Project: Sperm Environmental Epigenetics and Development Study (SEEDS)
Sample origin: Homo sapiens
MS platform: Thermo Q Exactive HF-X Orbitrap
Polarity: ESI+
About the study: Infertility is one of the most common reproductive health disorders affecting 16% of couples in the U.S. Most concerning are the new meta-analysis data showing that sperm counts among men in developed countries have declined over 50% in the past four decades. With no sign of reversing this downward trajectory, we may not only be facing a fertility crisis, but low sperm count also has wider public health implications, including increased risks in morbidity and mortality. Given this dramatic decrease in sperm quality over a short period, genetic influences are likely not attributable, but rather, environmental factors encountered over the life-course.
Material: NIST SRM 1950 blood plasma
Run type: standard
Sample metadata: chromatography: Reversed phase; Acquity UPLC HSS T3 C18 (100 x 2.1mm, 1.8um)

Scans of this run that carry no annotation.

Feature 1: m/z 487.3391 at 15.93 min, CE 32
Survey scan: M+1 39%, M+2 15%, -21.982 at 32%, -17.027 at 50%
m/z 100.9395 32 / 146.9827 51 / 166.9008 26 / 203.8857 29 / 367.2012 100

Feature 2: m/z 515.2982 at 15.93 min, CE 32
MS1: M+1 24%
m/z 80.9473 39 / 104.1054 85 / 184.0709 52 / 251.1965 24 / 497.3441 100

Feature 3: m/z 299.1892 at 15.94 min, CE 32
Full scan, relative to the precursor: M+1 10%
m/z 267.1631 28 / 285.1735 100

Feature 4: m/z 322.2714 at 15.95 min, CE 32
m/z 72.9368 8 / 84.9380 5 / 190.8734 12 / 206.8688 8 / 208.8836 28 / 218.8661 7 / 220.8875 6 / 224.8810 5 / 308.9350 26 / 322.2744 100

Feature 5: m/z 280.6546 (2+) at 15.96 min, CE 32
m/z 95.0854 48 / 97.1008 45 / 147.1167 85 / 148.5322 87 / 157.5374 65 / 171.1163 61 / 189.1271 76 / 245.2264 50 / 263.2341 46 / 280.6540 100

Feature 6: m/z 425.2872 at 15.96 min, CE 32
m/z 106.3080 100

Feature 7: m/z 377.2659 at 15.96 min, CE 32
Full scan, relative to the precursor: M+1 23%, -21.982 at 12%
m/z 377.0426 1 / 377.2661 100

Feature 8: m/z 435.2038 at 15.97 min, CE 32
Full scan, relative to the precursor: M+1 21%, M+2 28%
m/z 80.9479 87 / 140.9848 12 / 157.0155 12 / 228.9967 11 / 243.0150 24 / 257.0303 20 / 283.0455 12 / 285.0625 13 / 297.0623 12 / 435.2015 100

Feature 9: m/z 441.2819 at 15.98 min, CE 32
m/z 267.2879 27 / 315.1591 34 / 319.1932 39 / 320.1987 29 / 321.1990 100 / 339.1070 35 / 339.2038 28 / 357.1154 80 / 371.0994 34 / 383.2136 33

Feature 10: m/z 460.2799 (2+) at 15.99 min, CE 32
m/z 104.1070 8 / 176.9926 21 / 184.0731 12 / 335.1678 11 / 337.2726 6 / 399.2279 9 / 417.2373 100 / 460.2797 42 / 492.3446 5 / 510.3585 5

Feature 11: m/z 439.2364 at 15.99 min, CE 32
m/z 84.0805 5 / 266.2838 18 / 267.2876 71 / 284.2958 7 / 285.2980 31 / 319.1944 100 / 337.2039 31 / 351.2166 6 / 393.2342 13 / 421.2903 19

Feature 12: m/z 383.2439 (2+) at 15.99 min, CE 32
m/z 67.0545 51 / 81.0701 98 / 95.0862 99 / 109.1020 67 / 215.0230 74 / 229.0388 75 / 245.2288 90 / 263.2343 100 / 336.1716 52 / 411.2032 67

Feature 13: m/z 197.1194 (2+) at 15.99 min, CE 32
m/z 88.9685 28 / 104.9635 53 / 106.9440 18 / 131.0019 21 / 132.9584 100 / 136.9540 89 / 141.0549 20 / 149.0121 21 / 150.9689 85 / 197.1188 34

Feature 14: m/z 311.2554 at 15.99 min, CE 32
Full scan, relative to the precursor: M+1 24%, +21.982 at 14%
m/z 57.0701 50 / 81.0702 86 / 95.0854 55 / 104.1066 56 / 159.1241 43 / 225.0438 100 / 241.0376 53 / 252.9542 69 / 293.2241 50 / 296.9128 53

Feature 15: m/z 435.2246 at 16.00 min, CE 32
m/z 80.9479 100 / 211.1292 8 / 251.0530 16 / 253.0530 18 / 267.0331 10 / 321.1230 10 / 377.2640 10 / 397.1674 65 / 399.1635 80 / 417.1789 16

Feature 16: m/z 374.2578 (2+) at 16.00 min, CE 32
m/z 80.9474 31 / 81.0693 37 / 285.2684 29 / 332.0076 34 / 342.1019 40 / 342.1981 30 / 346.2840 35 / 356.2661 100 / 360.1172 58 / 482.0291 30

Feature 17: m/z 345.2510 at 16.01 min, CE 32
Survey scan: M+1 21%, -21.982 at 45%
m/z 202.8738 1 / 260.9309 1 / 278.9427 2 / 296.9545 2 / 302.2446 1 / 314.9636 1 / 345.2511 100

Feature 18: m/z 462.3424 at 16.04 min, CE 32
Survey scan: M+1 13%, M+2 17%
m/z 127.0388 9 / 167.9829 9 / 191.9806 9 / 239.1614 15 / 240.1652 9 / 245.1505 24 / 246.1556 24 / 401.2461 20 / 406.2127 11 / 419.2540 100

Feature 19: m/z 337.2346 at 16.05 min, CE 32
m/z 81.0518 17 / 99.0628 100 / 172.9899 22 / 176.9855 15 / 187.0085 30 / 191.0034 21 / 202.8737 25 / 218.8681 21 / 227.0382 19 / 290.9610 19

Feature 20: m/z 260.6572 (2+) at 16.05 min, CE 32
m/z 201.8658 29 / 202.8709 29 / 213.9597 30 / 216.0417 40 / 219.8750 61 / 220.8819 53 / 243.2124 79 / 246.0520 46 / 247.0487 45 / 260.6575 100

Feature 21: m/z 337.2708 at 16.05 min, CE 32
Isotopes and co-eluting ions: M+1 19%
m/z 81.0522 17 / 99.0628 100 / 176.9854 16 / 187.0076 20 / 191.0008 20 / 202.8726 20 / 218.8676 26 / 227.0377 17 / 263.2546 18 / 290.9620 15

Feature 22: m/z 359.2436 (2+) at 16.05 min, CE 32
m/z 57.0701 54 / 71.0856 44 / 85.1012 33 / 95.0855 43 / 208.9952 37 / 239.2367 23 / 240.1292 71 / 241.0216 100 / 405.2153 56 / 406.2134 23

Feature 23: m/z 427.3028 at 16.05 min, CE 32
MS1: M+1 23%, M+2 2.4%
m/z 95.0853 1 / 97.0284 1 / 127.0394 1 / 188.9440 2 / 189.0166 1 / 265.2540 1 / 301.1400 1 / 427.3047 100

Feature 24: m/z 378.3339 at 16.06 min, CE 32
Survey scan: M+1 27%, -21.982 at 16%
m/z 314.1711 1 / 332.1803 1 / 340.9084 1 / 349.9129 1 / 350.1874 1 / 378.3386 100

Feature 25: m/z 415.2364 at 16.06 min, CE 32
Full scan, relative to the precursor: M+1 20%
m/z 295.1942 50 / 313.2048 100 / 327.2231 7 / 331.2156 13 / 369.2313 16 / 415.2387 17

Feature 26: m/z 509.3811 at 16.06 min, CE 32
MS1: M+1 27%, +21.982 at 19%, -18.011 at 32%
m/z 80.9479 2 / 82.9451 1 / 104.1074 2 / 184.0749 2 / 193.1192 2 / 271.0131 2 / 339.2495 15 / 343.7721 1 / 509.3834 100

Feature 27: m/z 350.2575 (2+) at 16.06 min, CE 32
m/z 57.0702 8 / 112.0281 100 / 131.0016 15 / 223.0488 22 / 231.1430 71 / 231.6444 12 / 295.1946 10 / 313.2040 11 / 350.2590 60 / 387.2409 9

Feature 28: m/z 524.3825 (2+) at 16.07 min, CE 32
m/z 95.0855 28 / 104.1069 33 / 184.0732 78 / 239.2370 24 / 240.1291 81 / 241.0216 54 / 359.2439 100 / 359.7438 41 / 403.2142 26 / 405.2136 36

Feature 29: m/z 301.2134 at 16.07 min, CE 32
m/z 67.0542 36 / 80.9479 40 / 86.0965 69 / 95.0852 57 / 104.1057 41 / 141.0910 36 / 184.0739 100 / 240.1000 82 / 256.0032 92 / 272.8532 40

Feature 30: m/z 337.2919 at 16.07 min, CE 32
m/z 99.0628 100 / 191.0042 26 / 202.8720 82 / 218.8677 72 / 220.8847 20 / 227.0387 25 / 230.8685 19 / 263.2548 23 / 272.9530 39 / 290.9625 48

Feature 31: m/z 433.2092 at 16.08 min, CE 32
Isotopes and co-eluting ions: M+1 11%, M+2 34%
m/z 148.9740 15 / 150.9899 37 / 166.9850 26 / 194.9798 100 / 209.0817 11 / 233.0336 11 / 247.0472 11 / 313.1707 8 / 313.2702 10 / 387.2037 20

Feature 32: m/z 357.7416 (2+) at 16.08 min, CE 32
m/z 57.0702 36 / 71.0856 40 / 85.1012 32 / 95.0854 40 / 164.9850 35 / 238.0225 23 / 239.0210 38 / 239.1312 20 / 403.2165 100 / 459.2444 23

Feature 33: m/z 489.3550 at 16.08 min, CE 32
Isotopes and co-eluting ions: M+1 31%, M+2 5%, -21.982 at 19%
m/z 54.3690 3 / 54.3758 1 / 489.3553 100

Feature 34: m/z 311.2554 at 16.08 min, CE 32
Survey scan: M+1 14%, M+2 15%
m/z 57.0700 49 / 71.0847 38 / 72.9367 40 / 81.0699 49 / 109.1010 52 / 218.8656 46 / 225.0423 100 / 279.2295 37 / 307.1374 62 / 309.1528 91

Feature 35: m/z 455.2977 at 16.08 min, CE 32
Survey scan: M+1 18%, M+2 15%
m/z 80.9477 1 / 135.0445 2 / 184.0722 1 / 184.9519 4 / 203.8803 2 / 411.8669 2 / 423.2801 1 / 437.3307 1 / 441.9092 1 / 455.2987 100

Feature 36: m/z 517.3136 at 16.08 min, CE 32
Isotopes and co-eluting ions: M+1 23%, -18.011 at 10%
m/z 80.9481 2 / 104.1069 2 / 265.1375 1 / 349.3900 1 / 459.2455 3 / 499.3752 4 / 517.3079 100

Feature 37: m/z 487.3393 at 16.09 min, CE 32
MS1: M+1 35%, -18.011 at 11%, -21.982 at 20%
m/z 146.9830 5 / 203.0256 3 / 221.0347 2 / 295.1967 4 / 313.2027 6 / 341.3092 2 / 441.2575 4 / 469.3408 3 / 473.2810 2 / 487.3451 100

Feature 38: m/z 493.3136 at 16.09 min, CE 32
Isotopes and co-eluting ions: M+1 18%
m/z 58.9979 1 / 69.0334 2 / 80.9472 2 / 184.0728 2 / 254.9697 11 / 302.8000 2 / 359.2844 2 / 425.2868 3 / 461.2234 4 / 493.3089 100

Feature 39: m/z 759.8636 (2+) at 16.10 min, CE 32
m/z 405.8760 12 / 435.9200 11 / 439.9139 26 / 453.9284 11 / 596.8993 17 / 597.9036 8 / 598.8910 100 / 599.8922 30 / 757.8676 20 / 920.8423 10

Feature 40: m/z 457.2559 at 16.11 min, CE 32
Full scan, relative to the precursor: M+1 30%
m/z 144.9577 2 / 171.0044 2 / 189.0163 5 / 200.9848 2 / 218.9943 2 / 301.1409 13 / 313.1046 11 / 329.1741 2 / 425.2267 13 / 457.2560 100

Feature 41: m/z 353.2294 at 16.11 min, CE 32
m/z 302.7854 100 / 306.9352 92

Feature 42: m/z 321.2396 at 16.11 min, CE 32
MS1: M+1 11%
m/z 81.0698 8 / 95.0851 10 / 204.8726 9 / 206.8886 12 / 220.8696 12 / 222.8829 15 / 240.1008 14 / 289.1664 7 / 306.9417 13 / 321.2442 100

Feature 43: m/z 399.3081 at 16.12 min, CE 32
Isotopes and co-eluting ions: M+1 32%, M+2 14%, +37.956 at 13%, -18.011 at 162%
m/z 81.0701 1 / 109.1031 1 / 399.3104 100

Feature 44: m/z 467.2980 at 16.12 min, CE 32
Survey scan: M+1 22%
m/z 51.9188 2 / 80.9481 2 / 109.1010 1 / 302.7910 2 / 309.1460 1 / 335.1549 1 / 389.3416 3 / 449.3087 2 / 467.2990 100

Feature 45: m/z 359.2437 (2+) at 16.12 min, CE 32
m/z 81.0697 45 / 82.9448 87 / 95.0860 48 / 133.1022 51 / 145.1022 51 / 161.1346 39 / 295.1787 46 / 299.1928 54 / 313.2003 61 / 341.2817 100

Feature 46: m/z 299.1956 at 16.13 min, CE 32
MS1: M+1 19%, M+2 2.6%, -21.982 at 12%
m/z 216.8934 1 / 240.1043 1 / 285.0287 1 / 299.1962 100

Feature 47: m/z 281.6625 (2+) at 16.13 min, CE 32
m/z 129.5252 29 / 148.5319 41 / 157.5379 28 / 184.0736 54 / 240.1003 64 / 250.1780 100 / 281.6629 39 / 299.0627 24 / 323.2270 34 / 341.2372 54

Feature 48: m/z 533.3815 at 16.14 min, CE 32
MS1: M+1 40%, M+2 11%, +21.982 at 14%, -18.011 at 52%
m/z 80.9483 43 / 104.1070 31 / 253.1433 39 / 281.1711 22 / 337.1538 19 / 337.2355 100 / 339.2492 50

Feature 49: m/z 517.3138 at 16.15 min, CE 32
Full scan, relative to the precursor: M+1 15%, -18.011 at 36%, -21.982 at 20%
m/z 71.0845 1 / 80.9472 1 / 81.0692 1 / 104.1066 7 / 265.9774 2 / 347.9224 1 / 458.2602 5 / 499.3583 6 / 517.3148 100

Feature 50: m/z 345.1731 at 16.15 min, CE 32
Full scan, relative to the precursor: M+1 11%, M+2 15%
m/z 172.9909 35 / 176.9839 42 / 187.0078 41 / 191.0004 65 / 202.8737 39 / 215.0372 41 / 278.9424 69 / 296.9529 77 / 313.1487 100 / 331.1637 34

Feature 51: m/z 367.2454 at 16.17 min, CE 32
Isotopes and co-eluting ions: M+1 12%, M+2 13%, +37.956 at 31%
m/z 57.0703 6 / 95.0852 8 / 131.0018 5 / 138.0545 9 / 139.0569 10 / 146.9739 15 / 215.7722 7 / 338.9313 9 / 350.7596 14 / 367.2487 100

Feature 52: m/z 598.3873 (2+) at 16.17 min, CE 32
m/z 86.0964 13 / 104.1070 81 / 124.9998 8 / 184.0734 100 / 439.9177 5 / 453.9271 6 / 580.3784 10 / 598.3896 56

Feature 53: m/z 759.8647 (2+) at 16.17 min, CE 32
m/z 190.9434 12 / 405.8746 11 / 435.9185 11 / 439.9152 28 / 453.9290 12 / 596.8946 17 / 598.8904 100 / 599.8907 35 / 757.8676 23 / 920.8414 11

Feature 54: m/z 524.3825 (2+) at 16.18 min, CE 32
m/z 95.0857 37 / 104.1071 28 / 184.0735 100 / 239.2373 41 / 313.2737 99 / 359.2436 44 / 387.2038 30 / 405.2147 57 / 461.2398 26 / 479.2507 38

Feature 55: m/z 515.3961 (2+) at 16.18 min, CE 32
m/z 112.0282 11 / 131.0017 9 / 223.0490 7 / 231.1428 19 / 295.1942 12 / 313.2039 6 / 350.2574 100 / 350.7590 29 / 387.2413 8

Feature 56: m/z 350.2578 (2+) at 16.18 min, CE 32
m/z 57.0702 12 / 71.0856 11 / 112.0281 31 / 131.0017 25 / 223.0487 16 / 231.1430 44 / 295.1943 27 / 313.2043 16 / 350.2575 100 / 387.2410 16

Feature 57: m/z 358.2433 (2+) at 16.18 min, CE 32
m/z 57.0701 52 / 71.0856 41 / 95.0855 37 / 164.9845 39 / 310.1689 29 / 311.1672 40 / 313.2740 31 / 329.1774 34 / 402.2185 34 / 403.2139 100

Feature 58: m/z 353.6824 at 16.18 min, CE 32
m/z 81.8903 92 / 131.9182 95 / 347.2631 100

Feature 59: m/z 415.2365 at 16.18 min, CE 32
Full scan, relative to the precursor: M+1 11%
m/z 112.9907 4 / 295.1941 53 / 313.2048 100 / 327.2238 6 / 331.2148 11 / 369.2308 17

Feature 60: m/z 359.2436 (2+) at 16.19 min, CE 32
m/z 57.0701 68 / 71.0856 67 / 85.1012 48 / 95.0856 63 / 109.1015 39 / 241.0216 43 / 313.2740 52 / 387.2058 36 / 405.2147 100 / 461.2389 46
